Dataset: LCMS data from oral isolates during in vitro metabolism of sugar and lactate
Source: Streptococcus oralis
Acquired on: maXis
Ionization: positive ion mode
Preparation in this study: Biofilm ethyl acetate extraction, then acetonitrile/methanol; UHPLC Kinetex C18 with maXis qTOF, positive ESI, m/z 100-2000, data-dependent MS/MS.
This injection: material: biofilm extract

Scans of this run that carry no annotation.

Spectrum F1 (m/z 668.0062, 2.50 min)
{362.865  0.11 / 471.050  0.10 / 550.969  0.09 / 602.024  0.12 / 619.994  0.11 / 620.237  0.09 / 622.023  1.00 / 623.033  0.20 / 641.475  0.17 / 665.749  0.13}

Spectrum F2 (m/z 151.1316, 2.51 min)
{98.959  0.11 / 116.931  0.11 / 118.967  0.13 / 119.051  0.11 / 125.098  0.11 / 133.088  0.17 / 134.095  0.39 / 135.105  1.00 / 136.108  0.21 / 151.131  0.41}

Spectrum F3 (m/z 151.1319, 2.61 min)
{110.008  0.09 / 120.079  0.17 / 123.896  0.08 / 124.014  0.08 / 132.004  0.13 / 133.005  0.09 / 134.095  0.48 / 135.104  1.00 / 136.106  0.10 / 151.130  0.28}

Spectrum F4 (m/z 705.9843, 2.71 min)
{391.974  0.14 / 477.987  0.13 / 509.943  0.15 / 599.990  0.17 / 603.021  0.14 / 611.998  0.12 / 644.007  1.00 / 645.008  0.28 / 657.972  0.15 / 705.975  0.33}

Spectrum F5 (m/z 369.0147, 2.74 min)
{307.945  1.00 / 319.997  0.62 / 322.119  0.67 / 329.089  0.69 / 330.988  0.60 / 338.999  0.93 / 343.881  0.65 / 346.403  0.70 / 346.832  0.61 / 353.974  0.72}

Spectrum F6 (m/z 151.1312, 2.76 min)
{90.980  0.07 / 120.084  0.15 / 122.098  0.07 / 132.001  0.11 / 134.059  0.06 / 134.096  0.39 / 135.103  1.00 / 136.105  0.24 / 138.030  0.09 / 151.131  0.14}

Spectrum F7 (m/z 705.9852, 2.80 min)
{361.994  0.14 / 396.863  0.12 / 541.023  0.14 / 542.983  0.13 / 584.805  0.14 / 602.008  0.34 / 635.898  0.12 / 644.009  1.00 / 645.007  0.30 / 705.981  0.69}

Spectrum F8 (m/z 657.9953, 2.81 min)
{503.820  0.92 / 555.098  0.98 / 565.002  0.88 / 581.829  0.79 / 584.949  0.83 / 591.030  0.71 / 610.408  1.00 / 623.607  0.94 / 637.892  0.90 / 640.796  0.79}

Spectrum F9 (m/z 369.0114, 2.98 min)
{229.922  1.00 / 307.987  0.65 / 310.938  0.69 / 321.134  0.67 / 339.002  0.64 / 339.217  0.71 / 344.235  0.62 / 348.012  0.67 / 349.003  0.69 / 349.997  0.78}

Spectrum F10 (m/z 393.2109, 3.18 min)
{213.021  0.17 / 276.983  0.15 / 303.171  0.14 / 318.990  0.13 / 328.997  0.28 / 350.001  0.16 / 350.899  0.13 / 354.015  0.14 / 355.946  0.24 / 393.207  1.00}

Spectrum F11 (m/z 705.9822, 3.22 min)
{205.077  0.12 / 358.074  0.13 / 444.919  0.12 / 465.327  0.15 / 543.302  0.13 / 602.028  0.21 / 624.059  0.12 / 644.011  1.00 / 686.635  0.13 / 705.983  0.43}

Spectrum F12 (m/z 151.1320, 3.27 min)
{116.050  0.09 / 120.080  0.14 / 121.084  0.10 / 128.026  0.09 / 132.005  0.14 / 134.095  0.39 / 135.104  1.00 / 136.107  0.13 / 148.112  0.09 / 151.128  0.33}

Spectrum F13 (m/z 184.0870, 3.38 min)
{97.969  0.40 / 101.949  0.91 / 113.963  0.48 / 115.055  1.00 / 116.967  0.39 / 130.964  0.29 / 160.909  0.29 / 168.063  0.39 / 173.103  0.30 / 182.085  0.51}

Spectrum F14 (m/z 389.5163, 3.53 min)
{120.972  0.59 / 172.115  0.58 / 223.092  0.58 / 255.122  0.73 / 276.990  0.95 / 288.992  0.59 / 348.000  0.86 / 349.005  1.00 / 369.018  0.54 / 379.017  0.68}

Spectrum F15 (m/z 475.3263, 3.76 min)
{170.926  0.10 / 197.880  0.09 / 245.139  0.14 / 252.990  0.11 / 264.094  0.11 / 301.081  0.26 / 345.067  0.09 / 396.910  0.11 / 452.549  0.22 / 475.327  1.00}

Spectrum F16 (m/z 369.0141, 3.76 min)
{246.081  0.29 / 283.072  1.00 / 301.006  0.33 / 301.085  0.74 / 302.078  0.41 / 317.120  0.33 / 319.093  0.70 / 328.992  0.30 / 329.081  0.71 / 360.005  0.30}

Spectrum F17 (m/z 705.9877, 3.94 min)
{326.934  0.13 / 488.847  0.12 / 562.002  0.13 / 582.016  0.11 / 602.015  0.16 / 623.493  0.12 / 644.006  1.00 / 645.009  0.18 / 646.003  0.15 / 705.980  0.27}

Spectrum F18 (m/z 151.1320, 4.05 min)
{107.084  0.07 / 108.085  0.07 / 120.078  0.25 / 121.029  0.09 / 122.095  0.08 / 134.096  0.40 / 135.103  1.00 / 136.106  0.20 / 138.096  0.08 / 151.129  0.14}

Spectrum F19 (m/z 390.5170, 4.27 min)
{136.971  0.50 / 293.182  0.49 / 338.005  1.00 / 349.002  0.89 / 350.139  0.50 / 350.992  0.50 / 358.007  0.57 / 360.013  0.84 / 370.175  0.58 / 381.007  0.60}

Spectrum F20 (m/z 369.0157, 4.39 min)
{133.102  0.80 / 198.911  0.84 / 234.936  0.81 / 265.983  0.80 / 290.920  0.96 / 297.996  0.96 / 331.950  0.84 / 347.070  0.77 / 348.994  0.87 / 358.011  1.00}

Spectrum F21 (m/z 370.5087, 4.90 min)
{120.984  0.53 / 165.972  0.51 / 254.005  0.56 / 311.947  0.77 / 318.992  0.54 / 331.002  0.45 / 338.996  0.65 / 339.024  0.56 / 349.004  1.00 / 360.013  0.58}

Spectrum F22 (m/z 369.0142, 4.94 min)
{186.169  0.86 / 287.992  0.84 / 299.992  0.84 / 309.933  0.89 / 322.080  0.89 / 338.690  0.96 / 339.999  0.91 / 341.001  0.86 / 345.192  1.00 / 360.013  0.93}

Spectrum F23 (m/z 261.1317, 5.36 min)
{134.924  0.12 / 146.998  0.14 / 204.104  0.12 / 218.938  0.14 / 221.923  0.12 / 226.985  0.13 / 237.064  0.15 / 239.020  0.13 / 241.088  0.17 / 261.131  1.00}

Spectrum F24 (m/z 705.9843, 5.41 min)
{337.274  0.16 / 339.221  0.15 / 355.128  0.17 / 360.440  0.14 / 513.132  0.13 / 560.720  0.14 / 644.007  1.00 / 645.016  0.14 / 665.011  0.14 / 705.984  0.25}

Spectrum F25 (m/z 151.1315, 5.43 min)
{106.065  0.04 / 107.086  0.04 / 120.080  0.11 / 131.012  0.04 / 132.004  0.04 / 134.096  0.30 / 134.936  0.03 / 135.104  1.00 / 136.108  0.10 / 151.129  0.16}

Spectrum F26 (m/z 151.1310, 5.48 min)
{95.072  0.05 / 108.079  0.07 / 120.080  0.22 / 121.084  0.06 / 132.002  0.10 / 134.096  0.39 / 135.104  1.00 / 136.106  0.21 / 148.111  0.06 / 151.131  0.35}

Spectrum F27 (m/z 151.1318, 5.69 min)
{102.044  0.05 / 110.008  0.05 / 120.081  0.10 / 132.000  0.09 / 134.097  0.21 / 135.103  1.00 / 136.106  0.10 / 136.130  0.05 / 149.122  0.04 / 151.133  0.33}

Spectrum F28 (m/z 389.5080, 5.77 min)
{149.022  0.55 / 165.977  0.45 / 166.985  0.67 / 167.989  0.52 / 243.069  0.89 / 248.064  0.59 / 249.073  1.00 / 252.051  0.36 / 338.891  0.39 / 360.005  0.41}

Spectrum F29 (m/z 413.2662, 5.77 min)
{166.983  0.23 / 248.065  0.40 / 249.073  0.25 / 255.076  0.23 / 257.073  0.28 / 278.073  0.26 / 308.057  0.28 / 391.074  1.00 / 400.082  0.43 / 401.079  0.27}

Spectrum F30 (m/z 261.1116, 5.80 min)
{101.947  0.07 / 134.947  0.06 / 158.054  0.09 / 160.983  0.06 / 169.981  0.09 / 187.088  0.06 / 197.978  0.06 / 207.937  0.07 / 215.092  0.06 / 261.109  1.00}

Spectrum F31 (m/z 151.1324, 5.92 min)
{119.074  0.06 / 120.078  0.16 / 121.082  0.08 / 128.990  0.04 / 132.006  0.06 / 134.097  0.45 / 135.104  1.00 / 136.107  0.17 / 148.962  0.04 / 151.129  0.14}

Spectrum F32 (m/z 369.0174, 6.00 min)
{166.989  0.68 / 198.934  0.70 / 204.978  1.00 / 247.935  0.70 / 288.833  0.67 / 288.924  0.79 / 312.009  0.68 / 328.768  0.81 / 345.233  0.71 / 349.004  0.68}

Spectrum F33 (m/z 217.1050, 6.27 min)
{100.995  0.09 / 119.084  0.07 / 133.932  0.07 / 149.964  0.12 / 153.016  0.09 / 174.952  0.08 / 174.991  0.11 / 198.003  0.12 / 214.130  0.11 / 217.106  1.00}

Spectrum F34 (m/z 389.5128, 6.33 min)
{100.971  0.26 / 225.035  0.25 / 243.938  0.24 / 319.926  0.27 / 338.994  0.26 / 344.095  0.28 / 345.034  0.24 / 346.955  0.24 / 348.098  0.27 / 349.000  1.00}

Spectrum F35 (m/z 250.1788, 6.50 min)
{107.004  0.10 / 138.963  0.08 / 154.054  0.09 / 169.999  0.10 / 197.125  0.08 / 205.976  0.09 / 216.135  0.08 / 223.030  0.10 / 225.103  0.10 / 250.178  1.00}

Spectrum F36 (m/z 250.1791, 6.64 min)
{162.946  0.11 / 167.023  0.08 / 181.925  0.08 / 193.999  0.11 / 201.864  0.09 / 207.092  0.09 / 208.986  0.09 / 228.957  0.09 / 235.105  0.10 / 250.177  1.00}

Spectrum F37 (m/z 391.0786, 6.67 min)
{245.975  0.30 / 287.884  0.30 / 330.988  0.30 / 348.013  0.28 / 349.003  0.40 / 351.963  0.46 / 360.009  1.00 / 366.953  0.32 / 370.059  0.34 / 389.174  0.30}

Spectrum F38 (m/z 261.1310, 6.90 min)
{97.992  0.13 / 101.947  0.13 / 152.109  0.14 / 168.921  0.12 / 173.937  0.15 / 178.098  0.11 / 197.972  0.12 / 230.982  0.13 / 234.989  0.10 / 261.131  1.00}

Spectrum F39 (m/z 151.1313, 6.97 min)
{103.058  0.03 / 108.081  0.05 / 120.080  0.09 / 121.088  0.03 / 122.023  0.03 / 134.097  0.42 / 135.104  1.00 / 136.108  0.24 / 137.110  0.05 / 151.129  0.12}

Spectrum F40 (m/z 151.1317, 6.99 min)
{106.063  0.05 / 108.080  0.03 / 120.081  0.22 / 122.096  0.04 / 134.096  0.43 / 135.105  1.00 / 136.107  0.18 / 140.068  0.03 / 149.114  0.05 / 151.130  0.21}

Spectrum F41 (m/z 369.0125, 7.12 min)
{227.931  0.36 / 229.946  0.37 / 286.074  0.37 / 297.997  0.38 / 330.988  0.39 / 339.005  0.44 / 339.984  0.38 / 349.004  1.00 / 349.109  0.42 / 351.959  0.49}

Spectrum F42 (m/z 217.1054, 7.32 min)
{92.902  0.09 / 115.964  0.14 / 128.947  0.11 / 133.930  0.10 / 140.140  0.10 / 141.075  0.10 / 163.111  0.11 / 176.027  0.08 / 185.087  0.15 / 217.104  1.00}

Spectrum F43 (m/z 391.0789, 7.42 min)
{168.978  0.59 / 229.053  0.65 / 255.056  0.56 / 258.081  0.67 / 286.956  0.63 / 295.039  0.61 / 307.861  0.68 / 330.994  0.62 / 340.001  0.65 / 360.012  1.00}

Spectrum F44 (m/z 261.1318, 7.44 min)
{147.100  0.11 / 171.098  0.10 / 189.941  0.11 / 220.032  0.13 / 232.124  0.10 / 235.056  0.14 / 242.216  0.13 / 243.140  0.12 / 259.137  0.11 / 261.130  1.00}

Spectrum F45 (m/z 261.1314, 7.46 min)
{105.067  0.12 / 134.948  0.11 / 202.934  0.09 / 234.952  0.11 / 238.123  0.10 / 239.107  0.12 / 246.115  0.08 / 247.131  0.08 / 259.164  0.22 / 261.131  1.00}

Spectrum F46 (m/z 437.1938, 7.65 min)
{133.079  0.10 / 234.001  0.13 / 276.938  0.10 / 340.069  0.13 / 363.029  0.11 / 365.928  0.12 / 366.919  0.11 / 367.052  0.14 / 413.212  0.11 / 437.191  1.00}

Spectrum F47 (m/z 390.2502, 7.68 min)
{184.011  0.96 / 189.957  0.79 / 248.068  0.79 / 313.171  0.78 / 318.870  0.75 / 324.930  0.80 / 340.006  0.96 / 349.001  1.00 / 350.002  0.74 / 360.013  0.96}

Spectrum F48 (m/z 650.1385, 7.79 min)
{398.924  0.16 / 485.690  0.15 / 527.150  0.34 / 542.139  0.14 / 555.141  0.21 / 576.118  0.19 / 591.124  0.20 / 593.140  0.17 / 648.140  0.15 / 650.135  1.00}

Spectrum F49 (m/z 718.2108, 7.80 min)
{572.144  0.83 / 573.152  0.30 / 574.153  0.16 / 613.174  0.14 / 614.160  1.00 / 615.164  0.50 / 632.155  0.16 / 633.170  0.18 / 674.183  0.27 / 675.181  0.16}

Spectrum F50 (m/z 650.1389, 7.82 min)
{497.132  0.19 / 543.140  0.20 / 546.124  0.18 / 570.165  0.23 / 591.124  0.20 / 592.119  0.18 / 615.165  0.22 / 616.162  0.18 / 648.147  0.39 / 650.136  1.00}

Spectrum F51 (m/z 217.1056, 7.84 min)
{113.982  0.11 / 133.932  0.09 / 142.103  0.06 / 143.995  0.09 / 154.074  0.07 / 163.141  0.08 / 178.061  0.06 / 193.000  0.08 / 202.926  0.06 / 217.104  1.00}

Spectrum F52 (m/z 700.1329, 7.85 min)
{617.187  0.23 / 644.011  0.17 / 654.117  0.39 / 661.144  0.14 / 672.135  1.00 / 673.135  0.44 / 674.141  0.21 / 690.151  0.52 / 691.149  0.21 / 700.130  0.47}

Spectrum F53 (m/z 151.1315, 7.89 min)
{118.068  0.02 / 120.079  0.08 / 132.009  0.02 / 134.097  0.32 / 135.104  1.00 / 135.132  0.02 / 135.160  0.02 / 136.080  0.02 / 136.107  0.19 / 151.132  0.29}

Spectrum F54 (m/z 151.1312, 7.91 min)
{106.063  0.03 / 118.068  0.04 / 120.080  0.10 / 134.097  0.35 / 134.123  0.03 / 135.104  1.00 / 136.108  0.15 / 137.109  0.05 / 148.112  0.04 / 151.131  0.21}

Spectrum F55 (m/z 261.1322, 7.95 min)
{115.999  0.11 / 134.096  0.10 / 134.943  0.12 / 135.003  0.11 / 162.139  0.11 / 178.979  0.10 / 185.179  0.11 / 191.970  0.10 / 259.168  0.15 / 261.130  1.00}

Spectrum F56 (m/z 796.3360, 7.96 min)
{382.392  0.12 / 499.141  0.12 / 557.164  0.15 / 614.174  0.16 / 615.177  0.18 / 616.175  1.00 / 617.172  0.48 / 618.173  0.25 / 643.748  0.14 / 740.573  0.13}

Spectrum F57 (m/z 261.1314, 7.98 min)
{129.069  0.08 / 175.107  0.10 / 177.944  0.10 / 181.053  0.10 / 181.164  0.08 / 203.139  0.22 / 204.142  0.15 / 232.145  0.09 / 259.286  0.10 / 261.131  1.00}

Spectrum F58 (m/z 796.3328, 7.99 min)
{325.002  0.08 / 424.072  0.08 / 557.165  0.13 / 614.170  0.16 / 616.176  1.00 / 617.179  0.45 / 618.189  0.16 / 622.019  0.10 / 640.374  0.08 / 678.200  0.08}

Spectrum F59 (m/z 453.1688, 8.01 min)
{242.895  0.17 / 260.951  0.17 / 274.869  0.14 / 280.030  0.30 / 282.028  0.18 / 298.039  0.23 / 307.837  0.14 / 320.062  0.14 / 353.050  0.16 / 453.165  1.00}

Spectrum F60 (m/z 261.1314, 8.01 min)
{107.043  0.10 / 134.941  0.09 / 142.091  0.10 / 154.096  0.09 / 155.034  0.09 / 193.078  0.10 / 202.130  0.09 / 203.143  0.18 / 238.043  0.11 / 261.130  1.00}

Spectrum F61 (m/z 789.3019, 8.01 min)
{437.190  0.04 / 472.011  0.03 / 557.166  0.11 / 558.161  0.03 / 614.177  0.08 / 615.181  0.03 / 616.175  1.00 / 617.176  0.43 / 618.182  0.09 / 619.174  0.03}

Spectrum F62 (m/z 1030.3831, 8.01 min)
{438.198  0.03 / 558.179  0.03 / 614.178  0.07 / 615.181  0.05 / 616.175  1.00 / 617.178  0.35 / 618.181  0.10 / 620.115  0.03 / 634.185  0.04 / 895.319  0.03}

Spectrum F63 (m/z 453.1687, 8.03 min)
{108.904  0.12 / 207.989  0.08 / 268.263  0.07 / 280.025  0.32 / 281.083  0.10 / 282.024  0.19 / 298.035  0.14 / 300.035  0.16 / 363.029  0.08 / 453.166  1.00}

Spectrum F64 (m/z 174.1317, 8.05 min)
{90.037  0.08 / 90.976  0.09 / 96.999  0.10 / 104.996  0.08 / 118.068  0.12 / 119.896  0.07 / 132.003  0.12 / 156.156  0.10 / 166.026  0.13 / 174.132  1.00}

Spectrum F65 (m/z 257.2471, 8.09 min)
{125.988  0.65 / 137.013  0.81 / 141.127  0.64 / 142.975  0.71 / 149.008  0.61 / 153.125  0.65 / 193.952  0.84 / 213.150  1.00 / 217.155  0.68 / 230.988  0.71}

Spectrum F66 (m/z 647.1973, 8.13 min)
{212.033  0.13 / 410.087  0.10 / 532.274  0.10 / 569.168  0.11 / 569.901  0.11 / 589.194  0.11 / 607.076  0.11 / 644.008  1.00 / 645.010  0.24 / 645.405  0.09}

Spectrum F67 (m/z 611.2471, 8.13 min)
{294.971  0.18 / 326.823  0.16 / 412.173  0.16 / 458.161  0.17 / 469.524  0.16 / 496.152  0.16 / 500.035  0.16 / 537.549  0.20 / 555.168  1.00 / 557.164  0.65}

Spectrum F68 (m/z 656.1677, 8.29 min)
{555.168  0.04 / 557.162  0.24 / 558.167  0.17 / 577.303  0.04 / 614.174  0.06 / 616.175  1.00 / 617.177  0.42 / 618.181  0.13 / 624.116  0.04 / 656.169  0.04}

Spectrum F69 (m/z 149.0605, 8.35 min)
{105.034  0.25 / 106.065  0.03 / 107.086  0.03 / 108.075  0.03 / 120.081  0.08 / 134.096  0.40 / 135.104  1.00 / 136.107  0.11 / 139.066  0.03 / 149.058  0.22}

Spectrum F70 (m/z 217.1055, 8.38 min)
{105.032  0.24 / 106.039  0.08 / 147.982  0.08 / 160.992  0.20 / 173.075  0.08 / 179.000  0.16 / 180.001  0.12 / 195.048  0.15 / 197.011  0.24 / 217.104  1.00}

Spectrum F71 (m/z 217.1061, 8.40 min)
{104.007  0.15 / 105.035  0.25 / 128.004  0.15 / 150.936  0.17 / 161.991  0.22 / 178.999  0.41 / 197.013  0.16 / 209.096  0.16 / 209.121  0.17 / 217.104  1.00}

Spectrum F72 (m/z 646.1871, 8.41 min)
{211.147  0.06 / 335.187  0.06 / 337.104  0.09 / 338.284  0.05 / 493.860  0.05 / 512.885  0.05 / 584.979  0.05 / 631.162  0.14 / 644.011  1.00 / 646.196  0.12}

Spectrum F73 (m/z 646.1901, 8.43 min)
{271.113  0.05 / 337.103  0.06 / 338.101  0.04 / 515.073  0.05 / 516.836  0.05 / 522.216  0.05 / 603.125  0.05 / 644.009  1.00 / 644.204  0.05 / 646.192  0.12}

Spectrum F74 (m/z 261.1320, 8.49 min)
{145.103  0.12 / 169.100  0.15 / 177.048  0.17 / 179.066  0.13 / 189.124  0.12 / 199.150  0.13 / 220.021  0.15 / 236.948  0.14 / 249.147  0.13 / 261.129  1.00}

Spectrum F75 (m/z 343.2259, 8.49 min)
{105.037  0.12 / 106.053  0.11 / 239.889  0.11 / 264.266  0.12 / 267.150  0.12 / 267.915  0.13 / 319.016  0.11 / 319.137  0.11 / 341.214  0.22 / 343.221  1.00}

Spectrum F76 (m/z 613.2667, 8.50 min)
{281.123  0.08 / 333.277  0.08 / 346.136  0.08 / 498.148  0.20 / 518.942  0.07 / 555.160  0.20 / 555.596  0.07 / 557.161  1.00 / 558.169  0.37 / 610.852  0.10}

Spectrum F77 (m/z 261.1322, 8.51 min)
{114.934  0.07 / 134.927  0.07 / 163.073  0.08 / 173.903  0.07 / 183.005  0.08 / 201.163  0.08 / 222.178  0.07 / 238.944  0.10 / 247.047  0.07 / 261.132  1.00}

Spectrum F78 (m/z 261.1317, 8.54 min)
{130.029  0.08 / 131.993  0.08 / 134.066  0.08 / 160.988  0.07 / 201.175  0.08 / 213.031  0.08 / 221.126  0.09 / 238.947  0.08 / 259.165  0.17 / 261.130  1.00}

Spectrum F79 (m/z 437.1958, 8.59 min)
{133.061  0.13 / 173.132  0.13 / 216.929  0.13 / 262.935  0.12 / 298.966  0.14 / 325.091  0.13 / 369.692  0.15 / 391.147  0.13 / 414.139  0.15 / 437.190  1.00}

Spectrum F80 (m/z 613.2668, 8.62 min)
{305.140  0.10 / 308.148  0.11 / 498.159  0.15 / 543.152  0.13 / 555.163  0.12 / 556.169  0.10 / 557.160  1.00 / 558.165  0.29 / 581.255  0.11 / 601.150  0.10}

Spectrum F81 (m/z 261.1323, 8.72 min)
{128.146  0.10 / 147.116  0.11 / 182.976  0.11 / 220.168  0.09 / 222.968  0.10 / 228.102  0.11 / 234.160  0.11 / 259.160  0.10 / 259.280  0.12 / 261.130  1.00}

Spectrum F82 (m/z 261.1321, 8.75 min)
{101.951  0.06 / 133.022  0.07 / 146.938  0.08 / 152.947  0.06 / 161.064  0.07 / 203.141  0.12 / 241.990  0.09 / 245.195  0.07 / 259.283  0.11 / 261.130  1.00}

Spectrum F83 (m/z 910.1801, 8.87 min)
{226.953  0.14 / 289.154  1.00 / 548.521  0.13 / 555.436  0.16 / 614.179  0.13 / 622.002  0.16 / 623.941  0.20 / 644.011  0.28 / 770.754  0.13 / 833.935  0.12}

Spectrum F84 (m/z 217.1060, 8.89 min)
{97.989  0.10 / 142.982  0.08 / 155.108  0.07 / 168.988  0.07 / 171.075  0.11 / 175.052  0.08 / 176.969  0.09 / 185.971  0.08 / 215.223  0.09 / 217.105  1.00}

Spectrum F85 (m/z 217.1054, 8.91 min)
{174.989  0.08 / 187.840  0.11 / 189.130  0.08 / 193.003  0.16 / 197.016  0.07 / 211.020  0.08 / 215.139  0.08 / 217.104  1.00}

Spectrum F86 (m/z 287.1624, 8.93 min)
{113.058  0.07 / 125.892  0.09 / 175.909  0.07 / 179.002  0.07 / 185.097  0.08 / 186.098  0.07 / 195.115  0.07 / 196.915  0.07 / 285.269  0.08 / 287.160  1.00}

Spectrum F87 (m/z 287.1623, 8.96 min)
{119.088  0.10 / 156.891  0.12 / 157.103  0.11 / 160.993  0.11 / 204.858  0.10 / 241.999  0.09 / 264.959  0.10 / 269.195  0.10 / 270.190  0.09 / 287.163  1.00}

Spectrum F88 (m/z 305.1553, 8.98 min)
{91.054  0.15 / 135.082  0.14 / 184.081  0.17 / 210.081  0.15 / 215.174  0.15 / 235.914  0.15 / 248.918  0.14 / 261.900  0.15 / 286.094  0.14 / 305.152  1.00}

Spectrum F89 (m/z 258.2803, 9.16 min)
{101.953  0.49 / 126.973  0.38 / 127.943  0.38 / 160.990  0.32 / 177.167  0.50 / 178.995  0.39 / 181.096  0.41 / 195.875  0.38 / 230.244  0.38 / 258.280  1.00}

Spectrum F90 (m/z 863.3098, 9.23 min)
{242.282  0.63 / 243.287  0.22 / 306.320  0.12 / 350.974  0.09 / 385.145  0.09 / 453.369  0.09 / 540.009  0.15 / 622.028  1.00 / 623.026  0.17 / 643.980  0.09}

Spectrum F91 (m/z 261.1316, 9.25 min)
{101.949  0.06 / 114.970  0.06 / 149.129  0.06 / 174.989  0.06 / 180.945  0.11 / 186.925  0.08 / 258.271  0.06 / 259.189  0.06 / 259.295  0.07 / 261.130  1.00}

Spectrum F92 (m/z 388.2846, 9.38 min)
{122.001  0.13 / 131.037  0.13 / 212.967  0.13 / 230.964  0.12 / 240.062  0.15 / 269.066  0.13 / 278.076  0.12 / 299.070  0.11 / 349.179  0.13 / 388.281  1.00}

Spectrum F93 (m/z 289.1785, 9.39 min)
{122.058  0.09 / 135.121  0.07 / 158.919  0.08 / 161.134  0.07 / 170.020  0.07 / 245.897  0.08 / 269.186  0.07 / 287.128  0.08 / 287.238  0.14 / 289.175  1.00}

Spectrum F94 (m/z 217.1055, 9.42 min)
{127.015  0.08 / 140.997  0.06 / 149.008  0.04 / 151.114  0.07 / 174.121  0.07 / 175.097  0.08 / 176.120  0.07 / 177.072  0.06 / 182.908  0.04 / 217.104  1.00}

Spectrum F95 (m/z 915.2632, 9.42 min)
{294.239  1.00 / 295.243  0.26 / 296.245  0.07 / 535.778  0.03 / 576.820  0.03 / 630.181  0.03 / 644.005  0.22 / 645.008  0.03 / 717.756  0.03 / 837.837  0.03}

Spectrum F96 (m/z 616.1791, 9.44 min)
{342.205  0.30 / 343.223  0.24 / 344.220  0.25 / 345.239  0.16 / 365.871  0.19 / 379.118  0.16 / 454.879  0.15 / 557.164  0.54 / 558.182  0.18 / 616.177  1.00}

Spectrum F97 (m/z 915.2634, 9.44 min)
{107.961  0.04 / 135.001  0.03 / 291.142  0.04 / 294.239  1.00 / 295.243  0.29 / 498.999  0.03 / 644.008  0.26 / 645.002  0.05 / 646.024  0.03 / 650.045  0.04}

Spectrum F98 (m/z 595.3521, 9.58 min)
{187.012  0.29 / 270.144  0.30 / 301.850  0.29 / 311.193  0.32 / 316.844  0.29 / 365.128  0.35 / 366.141  0.39 / 559.336  0.29 / 593.339  0.31 / 595.348  1.00}

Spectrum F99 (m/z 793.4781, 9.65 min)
{133.089  0.16 / 144.072  0.15 / 155.099  0.13 / 172.055  0.13 / 365.133  0.22 / 366.136  0.15 / 580.991  0.17 / 663.125  0.13 / 768.254  0.13 / 793.472  1.00}

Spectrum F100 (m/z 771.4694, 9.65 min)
{133.093  1.00 / 146.092  0.62 / 158.967  0.68 / 199.122  0.79 / 243.155  0.73 / 265.139  0.75 / 425.122  0.61 / 568.714  0.63 / 736.911  0.65 / 769.545  0.70}
